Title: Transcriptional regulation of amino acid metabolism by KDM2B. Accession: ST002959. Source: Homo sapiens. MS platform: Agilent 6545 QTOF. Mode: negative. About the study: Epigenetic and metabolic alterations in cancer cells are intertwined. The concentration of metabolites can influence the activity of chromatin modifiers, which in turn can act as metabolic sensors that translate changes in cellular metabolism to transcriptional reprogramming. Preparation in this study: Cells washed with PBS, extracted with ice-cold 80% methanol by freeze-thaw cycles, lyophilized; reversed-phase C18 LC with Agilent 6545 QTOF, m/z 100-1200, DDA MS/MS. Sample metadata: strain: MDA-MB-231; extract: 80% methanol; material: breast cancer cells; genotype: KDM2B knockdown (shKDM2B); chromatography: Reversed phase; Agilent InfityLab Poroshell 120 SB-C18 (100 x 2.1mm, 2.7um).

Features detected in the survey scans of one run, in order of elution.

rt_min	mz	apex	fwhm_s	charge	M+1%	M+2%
1.65	1018.220	7.6e4	5	-	-	-
1.65	436.044	5.3e4	4	-	-	-
1.65	913.158	4.8e4	3	-	-	-
1.66	920.745	3.3e5	3	1	46	-
1.66	629.156	2.8e5	3	-	-	-
1.66	931.236	2.5e5	3	2	59	-
1.66	1084.776	2.3e5	3	2	118	-
1.66	320.055	2.2e5	6	-	-	-
1.66	370.055	1.9e5	5	-	-	-
1.66	611.144	1.6e5	4	-	-	-
1.66	952.234	1.5e5	3	-	-	-
1.66	274.105	1.3e5	5	-	-	-
1.66	627.140	1.2e5	4	-	-	-
1.66	710.079	1.1e5	6	-	-	-
1.66	749.100	1.0e5	7	-	-	-
1.66	661.146	9.3e4	4	-	-	-
1.66	677.140	8.9e4	3	-	-	-
1.66	942.728	8.0e4	4	-	-	-
1.66	1120.158	5.8e4	4	-	-	-
1.66	292.061	5.4e4	4	-	-	-
1.66	276.065	5.3e4	4	-	-	-
1.67	130.050	3.2e5	6	-	-	-
1.67	481.125	3.1e5	4	-	-	-
1.67	260.071	2.9e5	6	-	-	-
1.67	305.087	1.9e5	6	-	-	-
1.67	254.078	1.5e5	4	-	-	-
1.67	1099.257	1.4e5	3	-	-	-
1.67	866.661	1.3e5	3	2	71	-
1.67	538.147	1.2e5	4	-	-	-
1.67	595.150	9.6e4	5	-	-	-
1.67	210.088	6.8e4	4	-	-	-
1.67	160.006	6.7e4	5	-	-	-
1.68	1098.761	2.3e5	3	-	-	-
1.68	1109.245	1.0e5	3	1	104	-
1.68	555.107	9.6e4	5	-	-	-
1.68	726.119	7.3e4	3	-	-	-
1.68	1020.199	6.9e4	5	-	-	-
1.68	88.039	6.5e4	3	-	-	-
1.68	724.140	4.6e4	3	-	-	-
1.68	279.127	3.4e4	7	-	-	-
